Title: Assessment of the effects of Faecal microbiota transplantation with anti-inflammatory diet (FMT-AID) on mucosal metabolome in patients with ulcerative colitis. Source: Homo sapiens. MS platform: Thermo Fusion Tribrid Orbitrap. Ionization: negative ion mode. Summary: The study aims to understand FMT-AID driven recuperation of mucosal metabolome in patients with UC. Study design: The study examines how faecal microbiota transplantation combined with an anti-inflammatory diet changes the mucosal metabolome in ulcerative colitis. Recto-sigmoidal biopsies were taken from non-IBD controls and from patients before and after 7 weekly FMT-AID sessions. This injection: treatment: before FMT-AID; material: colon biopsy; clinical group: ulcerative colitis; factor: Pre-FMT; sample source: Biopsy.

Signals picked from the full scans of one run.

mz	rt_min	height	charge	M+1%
306.919	12.25	2.9e4	-	-
254.054	12.25	1.9e4	-	-
258.021	12.25	1.7e4	-	-
188.903	12.25	1.5e4	-	-
266.053	12.25	1.5e4	-	-
222.948	12.25	1.2e4	-	-
430.860	12.25	1.2e4	-	-
308.916	12.25	9.2e3	-	-
122.975	12.25	8.4e3	-	-
94.981	12.25	7.4e3	-	-
386.862	12.25	6.6e3	-	-
140.986	12.28	9.6e4	-	-
152.978	12.28	8.2e4	-	-
228.960	12.28	3.8e4	-	-
238.932	12.28	3.6e4	-	-
306.938	12.28	2.0e4	-	-
280.938	12.28	1.7e4	-	-
442.894	12.28	1.1e4	-	-
271.228	12.28	7.9e3	-	-
208.054	12.28	7.1e3	-	-
232.915	12.31	5.8e4	-	-
185.911	12.31	2.4e4	-	-
259.010	12.31	1.2e4	-	-
498.848	12.31	1.1e4	-	-
178.963	12.31	1.1e4	-	-
297.036	12.31	8.4e3	-	-
336.856	12.31	8.3e3	-	-
566.836	12.31	7.7e3	-	-
331.846	12.31	6.5e3	-	-
323.029	12.34	8.3e3	-	-
289.896	12.34	6.9e3	-	-
136.964	12.36	1.6e4	-	-
112.999	12.36	1.6e4	-	-
216.922	12.36	1.1e4	-	-
314.874	12.36	1.1e4	-	-
112.972	12.36	1.0e4	-	-
243.890	12.36	9.1e3	-	-
159.979	12.36	7.8e3	-	-
452.923	12.39	1.8e4	-	-
271.929	12.39	1.5e4	-	-
339.878	12.39	1.1e4	-	-
329.849	12.39	1.0e4	-	-
349.907	12.39	1.0e4	-	-
242.176	12.39	7.6e3	-	-
174.926	12.39	6.8e3	-	-
121.944	12.42	2.7e4	-	-
174.887	12.42	2.4e4	-	-
222.950	12.42	2.1e4	-	-
351.905	12.42	1.3e4	-	-
233.861	12.42	1.1e4	-	-
305.018	12.42	9.9e3	-	-
213.880	12.42	9.1e3	-	-
296.890	12.42	8.6e3	-	-
236.858	12.42	8.5e3	-	-
228.903	12.42	7.9e3	-	-
91.014	12.45	1.2e4	-	-
342.060	12.45	1.2e4	-	-
131.951	12.45	1.0e4	-	-
176.884	12.45	7.7e3	-	-
90.995	12.48	2.8e4	-	-
322.114	12.48	2.2e4	-	-
289.934	12.48	1.7e4	-	-
257.007	12.48	1.5e4	-	-
279.867	12.48	1.3e4	-	-
281.864	12.48	1.0e4	-	-
280.104	12.48	7.4e3	-	-
173.118	12.48	7.1e3	-	-
92.928	12.51	2.6e4	-	-
138.980	12.51	2.5e4	-	-
201.889	12.51	2.4e4	-	-
185.916	12.51	6.6e3	-	-
134.894	12.54	1.1e5	-	-
119.947	12.54	7.0e4	-	-
104.954	12.54	6.3e4	-	-
211.918	12.54	5.2e4	-	-
193.952	12.54	2.6e4	-	-
234.912	12.54	2.1e4	-	-
136.863	12.54	1.8e4	-	-
226.996	12.54	1.7e4	-	-
126.881	12.54	8.7e3	-	-
223.951	12.54	7.7e3	-	-
229.012	12.54	7.6e3	-	-
177.903	12.54	7.0e3	-	-
130.947	12.54	6.8e3	-	-
177.957	12.57	3.2e4	-	-
219.952	12.57	2.6e4	-	-
203.886	12.57	1.7e4	-	-
165.894	12.57	1.6e4	-	-
154.898	12.57	1.4e4	-	-
174.829	12.57	1.3e4	-	-
240.929	12.57	1.2e4	-	-
112.988	12.57	1.1e4	-	-
152.083	12.57	7.9e3	-	-
166.924	12.60	5.5e4	-	-
91.013	12.60	4.3e4	-	-
221.843	12.60	3.8e4	-	-
119.907	12.60	2.9e4	-	-
213.915	12.60	1.7e4	-	-
324.529	12.60	1.4e4	-	-
116.931	12.60	1.3e4	-	-
223.840	12.60	7.9e3	-	-
547.957	12.63	1.9e4	-	-
94.925	12.63	1.9e4	-	-
446.564	12.63	9.0e3	-	-
90.996	12.63	8.2e3	-	-
297.862	12.63	8.0e3	-	-
136.932	12.63	7.4e3	-	-
136.910	12.63	7.0e3	-	-
205.840	12.66	4.8e4	-	-
146.923	12.66	3.1e4	-	-
134.866	12.66	2.8e4	-	-
438.567	12.66	1.6e4	-	-
135.895	12.66	1.5e4	-	-
146.983	12.66	1.2e4	-	-
172.868	12.66	9.7e3	-	-
207.015	12.66	7.4e3	-	-
195.051	12.66	6.9e3	-	-
90.994	12.69	4.3e4	-	-
167.837	12.69	3.4e4	-	-
173.539	12.69	2.6e4	-	-
259.816	12.69	2.0e4	-	-
231.871	12.69	2.0e4	-	-
209.834	12.69	1.5e4	-	-
344.040	12.69	6.8e3	-	-
265.851	12.72	7.4e4	-	-
219.845	12.72	5.8e4	-	-
257.819	12.72	5.4e4	-	-
267.848	12.72	4.8e4	-	-
134.865	12.72	4.2e4	-	-
217.866	12.72	3.8e4	-	-
136.892	12.72	3.7e4	-	-
164.836	12.72	1.0e4	-	-
155.866	12.72	9.3e3	-	-
271.835	12.72	9.1e3	-	-
182.897	12.72	6.5e3	-	-
207.837	12.75	4.4e4	-	-
315.833	12.75	3.1e4	-	-
162.839	12.75	3.0e4	-	-
169.833	12.75	2.9e4	-	-
136.863	12.75	2.2e4	-	-
112.999	12.75	2.1e4	-	-
171.832	12.75	1.1e4	-	-
269.845	12.75	9.4e3	-	-
281.854	12.75	7.8e3	-	-
132.868	12.78	7.6e4	-	-
121.904	12.78	1.3e4	-	-
127.870	12.78	1.1e4	-	-
261.939	12.78	9.0e3	-	-
388.874	12.78	7.7e3	-	-
361.872	12.78	7.4e3	-	-
255.822	12.81	5.7e4	-	-
160.842	12.81	3.2e4	-	-
125.873	12.81	1.6e4	-	-
197.808	12.81	1.1e4	-	-
343.867	12.81	9.7e3	-	-
195.811	12.81	9.7e3	-	-
189.871	12.81	9.4e3	-	-
316.532	12.81	7.9e3	-	-
223.849	12.81	7.6e3	-	-
458.078	12.81	6.8e3	-	-
163.897	12.84	4.6e4	-	-
91.002	12.84	3.8e4	-	-
153.868	12.84	1.7e4	-	-
221.010	12.84	1.5e4	-	-
187.874	12.84	1.2e4	-	-
219.863	12.84	7.8e3	-	-
667.092	12.84	7.3e3	-	-
227.129	12.84	7.2e3	-	-
173.118	12.84	7.2e3	-	-
280.104	12.84	6.5e3	-	-
135.902	12.87	2.3e4	-	-
317.831	12.87	2.1e4	-	-
174.829	12.87	9.7e3	-	-
325.537	12.87	9.4e3	-	-
136.863	12.90	2.0e4	-	-
170.871	12.90	1.7e4	-	-
361.926	12.90	6.4e3	-	-
221.852	12.93	8.6e3	-	-
375.844	12.93	7.2e3	-	-
215.869	12.96	6.0e4	-	-
185.875	12.96	1.2e4	-	-
73.970	12.96	6.9e3	-	-
338.875	12.96	6.3e3	-	-
116.942	12.99	1.0e4	-	-
171.832	12.99	9.4e3	-	-
137.899	12.99	8.3e3	-	-
283.903	12.99	7.4e3	-	-
91.013	13.05	3.4e4	-	-
112.999	13.05	1.8e4	-	-
627.123	13.05	9.7e3	-	-
478.058	13.05	9.6e3	-	-
139.004	13.05	9.0e3	-	-
139.040	13.05	7.0e3	-	-
489.571	13.08	9.1e3	-	-
170.944	13.08	8.8e3	-	-
90.994	13.11	4.2e4	-	-
136.863	13.11	1.5e4	-	-
136.894	13.11	7.0e3	-	-
91.013	13.14	3.9e4	-	-
176.035	13.14	7.1e3	-	-
